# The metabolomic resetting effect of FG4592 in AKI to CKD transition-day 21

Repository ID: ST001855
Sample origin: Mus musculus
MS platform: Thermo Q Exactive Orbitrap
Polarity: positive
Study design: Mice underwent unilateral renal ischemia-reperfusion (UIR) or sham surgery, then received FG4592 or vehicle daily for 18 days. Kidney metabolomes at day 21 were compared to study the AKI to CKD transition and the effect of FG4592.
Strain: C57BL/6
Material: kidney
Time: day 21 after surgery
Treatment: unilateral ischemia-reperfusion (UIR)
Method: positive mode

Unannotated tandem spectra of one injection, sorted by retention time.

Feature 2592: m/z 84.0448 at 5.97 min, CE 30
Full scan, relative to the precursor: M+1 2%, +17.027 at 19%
84.045 [100]
56.050 [22]
55.055 [1]
57.034 [1]
53.003 [1]
74.097 [1]

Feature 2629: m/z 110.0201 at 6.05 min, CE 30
87.004 [100]
96.010 [24]
69.070 [9]
97.010 [6]
94.012 [6]
77.999 [4]
86.007 [4]
82.065 [3]

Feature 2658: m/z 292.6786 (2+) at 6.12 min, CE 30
72.081 [100]
485.282 [22]
428.261 [17]
129.102 [17]
70.066 [14]
275.200 [14]
92.676 [5]
459.661 [4]
107.086 [4]
333.711 [4]
81.071 [4]
266.148 [4]
341.109 [4]
72.248 [3]
63.358 [3]
65.637 [3]

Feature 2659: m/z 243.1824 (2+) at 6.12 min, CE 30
193.138 [100]
102.092 [45]
345.238 [30]
202.107 [25]
123.117 [24]
193.640 [23]
243.183 [18]
85.065 [15]
302.196 [13]
173.123 [12]
57.071 [12]
62.061 [11]
164.609 [9]
215.152 [8]
324.216 [7]
81.070 [6]
346.240 [4]
67.055 [3]

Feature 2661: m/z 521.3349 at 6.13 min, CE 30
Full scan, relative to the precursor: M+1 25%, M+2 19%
485.358 [100]
184.170 [32]
102.092 [23]
486.361 [17]
385.270 [7]
302.196 [6]
53.929 [4]

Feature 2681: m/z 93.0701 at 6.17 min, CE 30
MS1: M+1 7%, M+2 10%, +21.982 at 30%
93.070 [100]
91.055 [94]
71.030 [47]
53.039 [34]
80.035 [24]
81.034 [3]
77.039 [3]

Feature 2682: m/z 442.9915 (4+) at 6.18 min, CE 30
129.102 [100]
240.134 [31]
323.170 [26]
340.197 [22]
275.171 [21]
226.118 [19]
212.103 [9]
147.076 [9]
436.256 [9]
243.145 [9]
208.108 [8]
258.145 [8]
130.050 [8]
313.187 [8]
1164.681 [7]
152.056 [7]
240.097 [6]
404.213 [6]

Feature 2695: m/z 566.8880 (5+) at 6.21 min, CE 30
480.244 [100]
845.435 [73]
528.768 [69]
217.082 [51]
656.362 [45]
571.310 [42]
785.404 [40]
514.267 [37]
240.134 [36]
313.187 [34]
717.340 [23]
480.744 [23]
195.113 [23]
471.734 [22]
199.071 [22]
571.816 [21]
216.134 [21]
511.251 [20]

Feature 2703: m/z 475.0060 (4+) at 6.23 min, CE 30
323.171 [100]
340.198 [100]
240.134 [85]
243.145 [84]
226.118 [77]
543.278 [77]
436.256 [66]
313.187 [65]
208.108 [39]
403.229 [36]
257.124 [35]
183.149 [35]
240.097 [33]
258.109 [32]
785.413 [32]
525.265 [31]
453.283 [31]
325.183 [31]

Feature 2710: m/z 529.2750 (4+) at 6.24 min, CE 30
226.119 [100]
453.283 [75]
217.082 [75]
183.148 [65]
209.092 [64]
243.145 [64]
325.185 [56]
313.185 [53]
436.255 [50]
323.171 [47]
656.364 [45]
211.144 [44]
208.108 [42]
187.071 [41]
497.235 [41]
308.158 [40]
240.134 [39]
543.278 [38]

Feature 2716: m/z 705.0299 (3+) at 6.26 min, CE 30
226.118 [100]
209.092 [92]
183.149 [88]
313.187 [65]
208.108 [58]
243.145 [52]
619.306 [50]
211.144 [49]
656.358 [44]
436.257 [43]
453.281 [41]
668.515 [39]
442.230 [38]
240.134 [24]
187.071 [24]
308.161 [24]
258.109 [22]
1005.456 [22]

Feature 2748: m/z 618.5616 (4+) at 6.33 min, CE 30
601.293 [100]
341.163 [71]
230.113 [39]
341.664 [33]
240.134 [30]
583.285 [25]
602.296 [25]
313.187 [24]
656.360 [20]
442.230 [19]
392.220 [18]
349.678 [18]
195.077 [18]
332.651 [16]
240.097 [16]
372.188 [15]
258.109 [15]
452.215 [14]

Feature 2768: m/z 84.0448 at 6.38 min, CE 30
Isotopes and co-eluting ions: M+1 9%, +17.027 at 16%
84.045 [100]
56.050 [23]
55.055 [2]
57.034 [1]
53.003 [1]

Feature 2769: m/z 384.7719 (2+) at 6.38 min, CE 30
334.727 [100]
284.683 [47]
384.772 [45]
234.178 [37]
335.230 [35]
285.184 [30]
184.133 [30]
85.065 [19]
264.668 [18]
123.117 [18]
70.066 [14]
193.139 [14]
143.094 [13]
234.677 [13]
84.081 [8]
628.412 [8]
57.071 [7]
202.107 [7]

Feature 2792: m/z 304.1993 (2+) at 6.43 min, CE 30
70.066 [100]
86.097 [27]
413.286 [23]
132.102 [22]
173.056 [12]
255.673 [12]
240.134 [12]
510.339 [11]
203.150 [11]
145.061 [11]
98.061 [10]
126.055 [9]
189.124 [7]
143.118 [7]
159.113 [7]
127.051 [7]
414.291 [7]
207.147 [6]

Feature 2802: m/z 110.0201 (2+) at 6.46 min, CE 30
87.004 [100]
96.010 [25]
131.974 [20]
113.964 [20]
98.512 [14]
69.070 [8]
87.506 [6]
94.012 [5]
97.010 [5]
77.999 [4]
88.004 [3]

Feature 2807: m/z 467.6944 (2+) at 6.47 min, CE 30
148.060 [100]
102.055 [48]
130.050 [45]
84.045 [42]
129.102 [41]
84.081 [39]
70.066 [32]
104.053 [31]
344.126 [21]
213.088 [20]
585.247 [19]
92.677 [15]
219.098 [8]
226.118 [7]
86.097 [7]
244.129 [6]
779.227 [6]
72.082 [6]

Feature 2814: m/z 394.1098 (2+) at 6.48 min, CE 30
70.066 [100]
60.045 [89]
102.055 [50]
104.053 [50]
84.081 [46]
149.023 [29]
116.071 [28]
130.050 [21]
150.027 [20]
100.040 [19]
61.011 [18]
86.097 [16]
318.869 [15]
150.058 [15]
158.060 [14]
99.056 [14]
520.959 [14]
199.738 [14]

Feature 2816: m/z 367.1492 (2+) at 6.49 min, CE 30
229.097 [100]
188.071 [82]
332.112 [65]
276.123 [32]
349.139 [29]
258.112 [28]
218.066 [22]
156.081 [21]
144.081 [20]
202.086 [15]
331.129 [15]
60.045 [12]
303.133 [12]
130.065 [11]
70.066 [10]
132.081 [10]
131.034 [10]
102.055 [9]

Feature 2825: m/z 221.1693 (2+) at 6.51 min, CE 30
102.092 [100]
258.170 [85]
123.117 [62]
221.170 [62]
58.066 [49]
203.102 [35]
62.061 [28]
104.107 [23]
302.195 [20]
380.279 [15]
81.070 [12]
259.173 [10]
140.143 [9]
162.076 [9]
124.120 [7]
163.075 [6]
381.283 [5]
103.095 [4]

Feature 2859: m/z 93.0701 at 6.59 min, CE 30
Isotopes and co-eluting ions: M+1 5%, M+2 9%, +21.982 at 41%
93.070 [100]
91.055 [90]
71.030 [43]
53.039 [29]
80.035 [24]
78.037 [4]
77.039 [4]
81.034 [3]

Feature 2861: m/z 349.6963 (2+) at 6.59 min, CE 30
70.066 [100]
389.218 [26]
181.115 [25]
195.114 [12]
213.124 [10]
292.166 [10]
229.097 [8]
390.222 [7]
72.081 [6]
188.071 [4]
92.675 [3]

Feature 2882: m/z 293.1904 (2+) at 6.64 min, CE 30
143.094 [100]
193.139 [65]
202.107 [63]
123.117 [42]
243.147 [39]
245.149 [19]
85.065 [17]
143.595 [15]
193.640 [14]
57.071 [12]
243.648 [12]
81.070 [12]
123.079 [12]
227.138 [12]
145.050 [11]
165.107 [10]
445.255 [6]
345.239 [6]

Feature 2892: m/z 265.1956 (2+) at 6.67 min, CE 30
102.092 [100]
123.117 [69]
346.222 [60]
146.117 [59]
265.195 [42]
302.195 [28]
214.143 [21]
144.102 [18]
62.061 [17]
106.087 [14]
81.070 [13]
215.150 [12]
214.645 [11]
468.334 [9]
202.107 [5]
57.071 [5]
87.044 [5]
424.307 [5]

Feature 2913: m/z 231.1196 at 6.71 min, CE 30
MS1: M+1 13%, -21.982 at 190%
231.120 [100]
189.074 [2]
147.063 [2]
72.045 [2]
174.128 [2]
146.060 [1]
189.091 [1]
86.097 [1]
84.081 [1]
130.086 [1]

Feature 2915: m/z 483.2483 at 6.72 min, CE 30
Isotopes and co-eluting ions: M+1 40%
188.070 [100]
205.097 [9]
146.060 [7]
189.073 [6]

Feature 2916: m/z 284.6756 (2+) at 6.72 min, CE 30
116.071 [100]
70.066 [63]
86.097 [42]
84.081 [30]
211.169 [16]
129.102 [15]
226.118 [13]
92.675 [11]
103.039 [7]
323.169 [6]
183.149 [6]
243.145 [5]
208.108 [5]
126.035 [4]
436.254 [4]
120.130 [4]
269.491 [3]
181.132 [3]

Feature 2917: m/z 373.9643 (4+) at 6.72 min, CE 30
129.102 [100]
132.065 [30]
511.827 [21]
1163.456 [19]
779.445 [18]
598.000 [16]
243.133 [16]
147.112 [15]
114.055 [14]
199.625 [14]
127.318 [13]
141.984 [13]
167.703 [11]

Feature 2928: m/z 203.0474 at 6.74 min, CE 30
156.038 [100]
157.042 [18]

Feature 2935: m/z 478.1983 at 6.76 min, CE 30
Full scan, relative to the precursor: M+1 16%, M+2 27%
154.042 [100]
200.047 [56]
149.023 [28]
57.071 [9]
155.045 [5]
201.050 [4]

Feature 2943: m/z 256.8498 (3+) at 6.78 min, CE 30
102.092 [100]
123.117 [58]
193.138 [55]
302.196 [36]
202.107 [25]
81.070 [18]
345.238 [16]
62.061 [13]
193.640 [11]
164.609 [9]
124.120 [5]
103.095 [5]
324.216 [5]
303.199 [5]
85.065 [5]
293.189 [5]
284.185 [4]
128.107 [4]

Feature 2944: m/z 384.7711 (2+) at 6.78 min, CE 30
102.092 [100]
585.374 [17]
123.117 [17]
202.107 [8]
384.771 [8]
284.186 [7]
62.061 [7]
234.177 [6]
586.377 [6]
81.070 [5]
128.107 [5]
103.095 [5]
84.081 [3]

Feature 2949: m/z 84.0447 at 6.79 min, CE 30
84.045 [100]
56.050 [20]
55.055 [1]
57.034 [1]

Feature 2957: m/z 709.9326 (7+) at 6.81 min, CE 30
585.247 [100]
656.361 [71]
831.402 [65]
355.160 [61]
916.367 [59]
830.901 [59]
544.206 [54]
773.894 [51]
785.400 [50]
442.230 [49]
716.293 [46]
543.277 [46]
787.309 [45]
344.127 [45]
1042.516 [43]
913.469 [42]
638.350 [41]
822.396 [40]

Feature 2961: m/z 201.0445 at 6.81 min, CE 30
154.042 [100]
156.039 [31]
155.045 [15]

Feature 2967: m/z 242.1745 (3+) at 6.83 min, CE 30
123.117 [100]
102.092 [98]
156.039 [84]
171.125 [68]
154.042 [66]
202.044 [52]
58.066 [48]
258.170 [48]
202.107 [45]
193.138 [36]
302.195 [35]
81.070 [32]
155.045 [30]
140.143 [25]
200.047 [24]
201.050 [19]
171.627 [15]
62.061 [14]

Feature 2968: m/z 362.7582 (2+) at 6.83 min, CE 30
102.092 [100]
202.107 [35]
123.117 [31]
541.348 [20]
58.066 [19]
362.758 [18]
140.143 [11]
341.242 [11]
81.070 [10]
62.061 [9]
542.354 [7]
585.377 [6]
84.081 [5]
284.184 [5]
70.066 [5]
234.177 [5]
103.095 [5]
86.097 [4]

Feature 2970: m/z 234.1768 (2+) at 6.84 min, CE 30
193.138 [100]
202.107 [49]
102.091 [32]
193.640 [29]
211.941 [20]
88.022 [14]
123.117 [13]
216.139 [11]
62.061 [11]
193.929 [11]
193.049 [5]
118.086 [5]
104.107 [5]
324.216 [5]
188.107 [3]
95.086 [3]
105.070 [3]

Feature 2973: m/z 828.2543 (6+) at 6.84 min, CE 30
831.404 [100]
830.905 [86]
916.365 [59]
1005.444 [57]
544.207 [55]
619.305 [49]
656.361 [46]
901.797 [45]
585.245 [44]
355.160 [44]
787.324 [44]
785.404 [41]
822.400 [41]
831.909 [40]
344.127 [40]
936.478 [40]
769.886 [39]
748.341 [38]

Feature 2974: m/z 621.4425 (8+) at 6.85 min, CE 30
585.254 [100]
585.379 [43]
785.403 [43]
442.231 [42]
716.284 [41]
544.206 [41]
344.127 [41]
656.359 [40]
355.161 [40]
543.279 [38]
787.311 [38]
916.360 [31]
424.218 [30]
1042.506 [27]
586.253 [25]
525.268 [25]
625.297 [24]
638.356 [23]

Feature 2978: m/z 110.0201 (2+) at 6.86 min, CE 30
87.004 [100]
96.010 [25]
131.974 [23]
113.964 [20]
98.512 [14]
69.070 [6]
87.506 [6]
94.012 [4]
97.010 [4]
77.999 [4]
82.066 [3]
86.007 [3]

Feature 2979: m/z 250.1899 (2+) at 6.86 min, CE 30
102.092 [100]
116.107 [83]
123.117 [65]
316.212 [52]
231.097 [50]
302.195 [33]
250.191 [29]
62.061 [18]
232.101 [15]
76.076 [15]
232.080 [14]
438.322 [12]
81.070 [12]
317.214 [10]
191.071 [9]
158.081 [9]
57.071 [9]
226.954 [5]

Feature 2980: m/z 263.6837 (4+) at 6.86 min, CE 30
123.117 [100]
202.107 [87]
193.138 [76]
102.092 [65]
143.094 [61]
302.196 [55]
81.070 [36]
86.097 [27]
85.065 [21]
145.049 [19]
193.640 [17]
345.238 [17]
84.081 [14]
162.075 [14]
245.149 [14]
223.488 [14]
184.133 [13]
234.177 [13]

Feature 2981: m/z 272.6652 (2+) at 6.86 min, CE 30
86.097 [100]
110.071 [60]
129.103 [41]
156.042 [32]
285.135 [31]
257.140 [27]
84.081 [21]
92.672 [19]
92.678 [14]
184.043 [9]
132.102 [8]
392.291 [6]
69.070 [6]
306.810 [6]
212.944 [5]
76.436 [5]
165.698 [5]
85.581 [5]

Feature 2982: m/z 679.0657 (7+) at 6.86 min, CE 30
722.868 [100]
585.248 [86]
723.368 [75]
442.230 [41]
656.360 [39]
714.349 [38]
716.287 [37]
916.362 [34]
403.229 [33]
785.394 [32]
787.320 [29]
649.834 [28]
355.161 [28]
544.211 [26]
344.126 [26]
586.243 [26]
643.309 [25]
543.272 [25]

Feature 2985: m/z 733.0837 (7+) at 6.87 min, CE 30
585.248 [100]
916.367 [89]
785.407 [65]
831.401 [61]
656.360 [61]
544.207 [55]
442.229 [55]
355.161 [51]
830.902 [50]
821.903 [49]
787.337 [47]
543.275 [42]
822.404 [42]
1042.502 [42]
514.264 [40]
708.371 [40]
586.259 [39]
716.284 [31]

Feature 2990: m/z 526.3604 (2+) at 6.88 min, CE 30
102.092 [100]
184.169 [19]
375.766 [17]
123.117 [17]
334.727 [14]
144.102 [13]
202.107 [13]
868.552 [12]
526.359 [11]
84.081 [10]
476.316 [8]
302.197 [8]
485.286 [7]
376.268 [7]
585.370 [7]
869.561 [6]
385.270 [6]
128.108 [6]

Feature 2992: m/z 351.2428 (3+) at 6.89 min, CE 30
102.092 [100]
193.138 [83]
123.117 [80]
202.107 [74]
334.727 [42]
302.197 [42]
74.097 [32]
284.683 [30]
184.134 [26]
81.070 [24]
284.185 [23]
585.374 [22]
234.177 [21]
285.185 [20]
143.094 [20]
317.880 [20]
184.169 [19]
193.640 [19]

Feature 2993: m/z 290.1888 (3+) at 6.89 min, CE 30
202.107 [100]
143.094 [63]
123.117 [61]
243.146 [28]
158.117 [28]
145.049 [24]
81.070 [21]
245.149 [17]
184.133 [17]
85.065 [14]
122.925 [14]
193.138 [13]
302.197 [9]
264.666 [8]
143.595 [7]
70.066 [7]
227.139 [6]
214.619 [6]

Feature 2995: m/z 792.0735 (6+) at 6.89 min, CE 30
722.865 [100]
723.374 [69]
916.366 [67]
789.375 [61]
442.231 [53]
544.206 [52]
355.160 [48]
1444.724 [48]
1042.515 [47]
656.355 [46]
902.467 [46]
643.305 [45]
344.127 [44]
714.348 [42]
723.869 [42]
403.229 [41]
901.794 [41]
1043.505 [40]

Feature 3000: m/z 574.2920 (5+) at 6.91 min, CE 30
585.251 [100]
226.118 [46]
213.087 [35]
215.139 [35]
586.255 [29]
240.134 [27]
244.129 [25]
716.291 [25]
344.127 [20]
201.087 [18]
241.081 [18]
209.092 [17]
259.092 [16]
587.248 [13]
959.519 [12]
976.537 [12]
243.134 [11]
258.108 [11]

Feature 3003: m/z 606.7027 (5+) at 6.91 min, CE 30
585.250 [100]
226.118 [53]
586.247 [43]
213.087 [38]
215.140 [33]
716.291 [31]
240.135 [22]
344.127 [21]
244.129 [13]
587.252 [12]
241.083 [11]
699.881 [10]
2576.034 [10]
259.092 [10]
846.454 [8]
681.700 [8]
544.209 [8]
230.114 [8]

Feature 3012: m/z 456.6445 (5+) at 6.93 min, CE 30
226.118 [100]
213.087 [93]
209.092 [60]
585.249 [54]
240.134 [53]
185.092 [42]
603.419 [42]
215.139 [41]
993.606 [41]
201.087 [38]
847.509 [37]
344.127 [36]
731.514 [34]
184.108 [32]
544.206 [32]
848.488 [31]
275.207 [30]
242.186 [30]

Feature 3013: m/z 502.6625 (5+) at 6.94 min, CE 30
585.250 [100]
226.118 [70]
213.087 [59]
215.139 [48]
377.202 [48]
240.134 [43]
249.108 [38]
505.298 [34]
209.092 [34]
244.129 [32]
586.254 [31]
740.920 [29]
676.400 [29]
344.127 [28]
676.900 [26]
612.355 [24]
173.092 [24]
201.087 [23]

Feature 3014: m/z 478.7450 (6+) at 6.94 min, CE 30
226.119 [100]
213.087 [86]
456.209 [77]
215.139 [77]
240.134 [66]
241.081 [58]
209.092 [49]
201.087 [43]
244.129 [37]
344.126 [35]
587.250 [32]
197.129 [31]
585.252 [27]
415.163 [26]
243.133 [24]
773.440 [16]
709.395 [15]
259.092 [15]

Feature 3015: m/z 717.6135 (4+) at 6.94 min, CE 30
226.118 [100]
213.087 [65]
244.129 [44]
585.252 [39]
544.207 [33]
258.108 [30]
344.127 [30]
240.134 [28]
787.331 [26]
916.371 [25]
259.091 [23]
976.532 [22]
355.161 [20]
230.113 [19]
847.483 [17]
415.163 [16]
863.441 [16]
241.081 [15]

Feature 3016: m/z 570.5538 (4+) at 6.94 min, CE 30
585.251 [100]
226.118 [68]
240.134 [41]
213.087 [32]
586.254 [29]
716.297 [29]
244.129 [27]
275.208 [27]
344.126 [22]
731.512 [22]
993.602 [21]
603.420 [20]
847.512 [20]
787.330 [19]
215.139 [19]
242.186 [18]
994.603 [16]
616.869 [16]

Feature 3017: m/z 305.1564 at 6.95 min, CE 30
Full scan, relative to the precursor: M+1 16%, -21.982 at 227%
305.157 [100]
98.984 [2]
146.080 [2]
70.066 [2]
101.957 [2]

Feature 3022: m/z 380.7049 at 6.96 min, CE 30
363.140 [100]
240.134 [39]
213.088 [30]
263.357 [20]
349.024 [19]
183.688 [17]
178.185 [16]
174.760 [16]
173.092 [15]

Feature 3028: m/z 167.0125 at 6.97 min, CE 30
120.081 [100]
149.023 [41]
84.960 [40]
121.084 [13]
102.970 [12]
120.981 [6]
143.997 [5]
142.967 [4]
131.049 [3]

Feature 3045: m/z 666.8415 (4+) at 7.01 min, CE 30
316.114 [100]
227.066 [91]
387.149 [35]
288.118 [34]
187.071 [25]
258.108 [24]
245.077 [24]
217.082 [21]
189.087 [21]
286.104 [19]
215.102 [19]
938.508 [17]
1016.549 [16]
1090.574 [15]
982.034 [15]
982.535 [14]
317.117 [14]
199.071 [13]

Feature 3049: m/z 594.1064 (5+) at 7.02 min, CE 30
226.118 [100]
569.253 [93]
240.134 [87]
244.128 [79]
213.087 [70]
886.364 [47]
530.191 [40]
261.155 [36]
344.126 [35]
658.278 [34]
887.369 [21]
632.343 [21]
207.112 [21]
977.499 [21]
585.253 [20]
845.440 [18]
773.317 [18]
215.139 [18]

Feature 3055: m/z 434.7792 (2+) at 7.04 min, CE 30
102.092 [100]
334.727 [51]
123.117 [50]
234.177 [29]
485.284 [28]
284.186 [24]
202.107 [21]
335.228 [21]
81.070 [10]
285.182 [9]
62.061 [7]
193.138 [7]
234.679 [6]
685.389 [6]
486.290 [6]
128.107 [6]
434.778 [6]
84.081 [6]

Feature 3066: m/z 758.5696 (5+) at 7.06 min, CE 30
316.113 [100]
387.150 [48]
288.119 [25]
301.150 [15]
317.116 [13]
700.333 [12]
286.103 [10]
388.153 [10]
814.376 [9]
683.311 [8]
815.358 [8]
944.395 [8]
1058.523 [7]
502.177 [7]
1002.501 [7]
797.352 [7]
369.139 [7]
943.420 [7]

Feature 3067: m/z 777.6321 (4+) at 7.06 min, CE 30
316.113 [100]
227.066 [76]
387.150 [43]
288.119 [29]
244.092 [21]
245.076 [20]
317.117 [14]
258.108 [12]
286.103 [11]
217.082 [11]
215.102 [9]
298.103 [9]
1246.124 [8]
502.178 [8]
228.069 [8]
388.152 [7]
1246.620 [6]
369.139 [6]

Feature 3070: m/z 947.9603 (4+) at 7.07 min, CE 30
316.113 [100]
387.150 [54]
288.119 [22]
317.116 [12]
700.335 [12]
1272.542 [11]
1273.530 [11]
1372.604 [11]
301.150 [11]
1014.457 [11]
388.153 [10]
1371.610 [9]
1143.498 [8]
1015.452 [8]
814.377 [7]
943.422 [7]
1336.674 [7]
1144.491 [7]

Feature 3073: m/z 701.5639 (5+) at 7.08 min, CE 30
244.129 [100]
585.251 [84]
916.376 [74]
544.208 [69]
787.332 [32]
1177.527 [31]
1303.683 [31]
1304.664 [30]
901.465 [30]
779.118 [26]
917.379 [26]
741.143 [25]
944.997 [25]
1079.036 [25]
1462.776 [25]
355.161 [24]
821.078 [24]
958.534 [24]

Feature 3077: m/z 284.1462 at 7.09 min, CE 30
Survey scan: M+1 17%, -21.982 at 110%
284.146 [100]
209.116 [3]
214.097 [2]
267.112 [2]
260.101 [2]
89.060 [2]
266.136 [2]
220.070 [2]
69.071 [2]
109.101 [2]
266.076 [1]
267.081 [1]
57.071 [1]
173.993 [1]

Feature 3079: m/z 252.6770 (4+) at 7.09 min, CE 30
123.117 [100]
171.125 [75]
102.091 [61]
202.107 [51]
193.138 [41]
81.070 [40]
258.169 [35]
193.087 [26]
104.108 [23]
147.081 [22]
211.144 [20]
302.196 [18]
89.061 [18]
140.144 [18]
193.640 [16]
142.596 [14]
345.239 [10]
171.628 [10]

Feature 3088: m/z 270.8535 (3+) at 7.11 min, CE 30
102.092 [100]
123.117 [95]
144.102 [88]
202.107 [45]
193.138 [40]
87.044 [36]
214.144 [35]
302.196 [34]
81.070 [32]
344.206 [25]
62.061 [14]
215.106 [14]
124.120 [13]
345.242 [11]
92.675 [11]
387.250 [10]
193.641 [10]
185.616 [10]

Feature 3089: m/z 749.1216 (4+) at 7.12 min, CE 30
316.113 [100]
227.066 [70]
387.150 [42]
288.118 [32]
245.077 [22]
219.097 [19]
258.108 [17]
286.103 [13]
217.082 [13]
215.103 [13]
317.117 [13]
1255.138 [11]
1146.597 [11]
1147.082 [9]
502.179 [9]
298.103 [8]
228.070 [8]
304.114 [8]

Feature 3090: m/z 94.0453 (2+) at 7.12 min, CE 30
71.030 [100]
91.055 [56]
80.035 [54]
53.039 [23]
82.538 [21]
71.530 [15]
105.045 [13]
68.527 [11]
92.058 [10]
67.055 [9]
80.535 [8]
59.522 [8]
96.053 [6]
118.035 [6]
72.028 [5]
100.024 [5]
91.543 [4]
81.034 [4]

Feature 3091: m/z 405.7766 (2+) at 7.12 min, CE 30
102.092 [100]
144.102 [98]
202.107 [25]
123.117 [25]
585.372 [18]
87.045 [17]
627.385 [13]
284.186 [6]
81.070 [5]
84.081 [5]
86.097 [5]
779.461 [4]
103.095 [4]
129.102 [4]
70.066 [4]
302.196 [4]
62.061 [4]
405.777 [3]

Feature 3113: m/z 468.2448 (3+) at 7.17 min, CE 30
331.160 [100]
226.118 [74]
129.102 [54]
314.135 [35]
574.281 [31]
226.154 [27]
120.081 [23]
617.293 [20]
502.266 [17]
102.055 [17]
716.359 [16]
106.050 [16]
277.118 [15]
323.170 [14]
341.181 [13]
332.164 [12]
198.123 [12]
213.086 [11]
